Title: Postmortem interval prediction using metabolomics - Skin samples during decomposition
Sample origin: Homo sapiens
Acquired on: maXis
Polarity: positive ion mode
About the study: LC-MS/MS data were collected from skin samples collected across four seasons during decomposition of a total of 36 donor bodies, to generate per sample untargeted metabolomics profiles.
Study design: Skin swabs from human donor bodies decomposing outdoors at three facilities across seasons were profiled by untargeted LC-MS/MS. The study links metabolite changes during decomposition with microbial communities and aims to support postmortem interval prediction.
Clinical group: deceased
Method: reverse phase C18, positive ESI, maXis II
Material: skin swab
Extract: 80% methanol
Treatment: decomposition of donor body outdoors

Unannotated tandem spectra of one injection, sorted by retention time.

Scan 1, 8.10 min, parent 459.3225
• 95.094[8]
• 168.124[12]
• 175.102[10]
• 203.137[7]
• 205.123[9]
• 255.090[7]
• 439.365[8]
• 441.380[11]
• 457.378[14]
• 459.318[100]

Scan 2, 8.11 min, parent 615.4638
• 235.173[12]
• 261.217[13]
• 303.222[13]
• 307.181[12]
• 317.198[18]
• 335.213[100]
• 336.221[13]
• 597.428[14]
• 612.424[12]
• 613.426[64]

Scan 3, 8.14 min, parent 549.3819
• 93.067[16]
• 265.246[15]
• 269.181[20]
• 295.236[18]
• 339.292[34]
• 340.293[28]
• 449.256[13]
• 533.425[30]
• 547.388[26]
• 549.379[100]

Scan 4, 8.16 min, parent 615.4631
• 241.190[10]
• 319.215[18]
• 333.210[12]
• 335.216[33]
• 336.226[10]
• 597.452[13]
• 612.414[11]
• 613.442[32]
• 613.478[29]
• 615.460[100]

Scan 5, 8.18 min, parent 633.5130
• 277.196[17]
• 277.219[26]
• 335.221[18]
• 339.272[15]
• 351.232[28]
• 352.267[18]
• 615.494[24]
• 631.409[21]
• 631.465[61]
• 633.522[100]

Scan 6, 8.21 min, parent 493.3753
• 111.029[69]
• 121.104[64]
• 127.112[69]
• 155.106[76]
• 173.121[68]
• 177.086[69]
• 253.096[66]
• 439.329[68]
• 475.382[100]
• 491.374[68]

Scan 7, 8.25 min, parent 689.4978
• 339.290[9]
• 351.217[8]
• 364.303[7]
• 409.254[15]
• 445.281[9]
• 686.424[9]
• 687.389[7]
• 687.467[23]
• 687.583[6]
• 689.494[100]

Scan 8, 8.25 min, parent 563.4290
• 174.105[30]
• 233.190[29]
• 279.226[32]
• 281.173[72]
• 291.276[30]
• 295.219[31]
• 307.204[29]
• 335.218[32]
• 560.422[30]
• 563.428[100]

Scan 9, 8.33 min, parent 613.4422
• 159.105[9]
• 261.109[9]
• 317.213[8]
• 318.212[7]
• 319.226[27]
• 426.143[8]
• 517.408[8]
• 611.315[8]
• 611.448[21]
• 613.448[100]

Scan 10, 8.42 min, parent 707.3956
• 227.095[8]
• 233.084[12]
• 337.107[11]
• 339.280[8]
• 365.127[39]
• 366.129[9]
• 651.323[10]
• 705.469[9]
• 705.532[19]
• 707.403[100]

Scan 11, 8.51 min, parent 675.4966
• 184.071[14]
• 337.056[16]
• 337.111[22]
• 365.137[57]
• 377.263[11]
• 672.446[12]
• 672.487[13]
• 672.548[9]
• 673.390[9]
• 673.504[100]

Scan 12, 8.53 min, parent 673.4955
• 184.075[23]
• 241.197[9]
• 273.184[9]
• 319.229[8]
• 337.245[9]
• 339.294[10]
• 377.274[8]
• 670.470[19]
• 671.485[43]
• 673.504[100]

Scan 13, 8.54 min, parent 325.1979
• 160.164[27]
• 163.872[27]
• 213.035[91]
• 214.162[100]
• 229.901[27]
• 256.157[27]

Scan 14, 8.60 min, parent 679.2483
• 337.016[8]
• 337.106[32]
• 365.137[100]
• 366.141[23]
• 367.141[7]
• 399.247[9]
• 676.528[13]
• 677.446[10]
• 677.458[14]
• 677.500[21]

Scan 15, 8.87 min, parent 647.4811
• 239.161[7]
• 309.198[7]
• 335.231[6]
• 337.107[47]
• 339.286[11]
• 351.259[7]
• 366.202[6]
• 645.478[16]
• 645.543[8]
• 647.486[100]

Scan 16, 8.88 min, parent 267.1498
• 146.066[16]
• 200.103[26]
• 217.277[26]
• 250.146[100]

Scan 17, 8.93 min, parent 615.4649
• 153.127[10]
• 164.070[12]
• 229.126[15]
• 235.158[9]
• 259.154[11]
• 262.209[16]
• 333.212[13]
• 606.420[9]
• 613.453[22]
• 615.460[100]

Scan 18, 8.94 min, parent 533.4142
• 95.086[5]
• 195.138[9]
• 251.156[5]
• 256.171[4]
• 297.219[5]
• 431.312[5]
• 441.388[5]
• 515.413[5]
• 531.382[11]
• 533.416[100]

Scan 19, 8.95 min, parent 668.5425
• 229.145[47]
• 269.170[48]
• 339.245[46]
• 339.280[97]
• 351.238[45]
• 493.397[66]
• 533.415[100]
• 615.505[42]
• 666.507[41]
• 668.544[51]

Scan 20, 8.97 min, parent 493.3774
• 109.100[24]
• 163.109[9]
• 183.181[10]
• 217.200[9]
• 265.215[13]
• 303.282[9]
• 475.375[12]
• 476.376[15]
• 491.386[18]
• 493.382[100]

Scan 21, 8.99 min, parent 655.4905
• 318.193[12]
• 326.185[10]
• 337.104[26]
• 338.105[39]
• 339.286[14]
• 358.266[10]
• 371.289[10]
• 653.485[17]
• 653.530[21]
• 655.487[100]

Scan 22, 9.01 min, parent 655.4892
• 163.102[12]
• 181.162[11]
• 247.251[12]
• 266.270[13]
• 337.109[14]
• 338.105[43]
• 355.276[12]
• 634.507[14]
• 653.465[16]
• 655.490[100]

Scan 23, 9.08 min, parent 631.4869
• 241.187[14]
• 275.195[16]
• 277.215[51]
• 337.275[67]
• 351.246[38]
• 613.416[21]
• 613.485[82]
• 614.496[50]
• 629.459[23]
• 631.494[100]

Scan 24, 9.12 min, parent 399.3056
• 158.056[17]
• 163.078[14]
• 195.908[3]
• 227.193[14]
• 339.332[13]
• 345.828[5]
• 364.273[9]
• 367.918[5]
• 397.397[19]
• 399.300[100]

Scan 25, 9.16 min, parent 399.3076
• 99.119[2]
• 163.066[5]
• 166.146[14]
• 232.143[10]
• 265.705[6]
• 374.195[15]
• 399.306[100]

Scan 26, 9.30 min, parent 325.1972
• 205.119[17]
• 212.033[12]
• 220.871[18]
• 240.098[12]
• 250.931[8]
• 261.890[16]
• 279.899[20]
• 307.259[18]
• 323.191[13]
• 325.194[100]

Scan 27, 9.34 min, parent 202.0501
• 78.194[100]
• 84.369[95]
• 103.690[95]
• 124.019[58]

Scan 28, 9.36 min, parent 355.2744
• 99.986[6]
• 142.123[18]
• 155.081[11]
• 206.096[6]
• 292.299[7]
• 353.234[14]
• 355.277[100]

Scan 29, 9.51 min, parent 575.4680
• 173.116[8]
• 177.107[10]
• 177.129[13]
• 195.137[19]
• 319.228[13]
• 337.081[9]
• 365.142[11]
• 366.144[8]
• 573.448[11]
• 575.474[100]
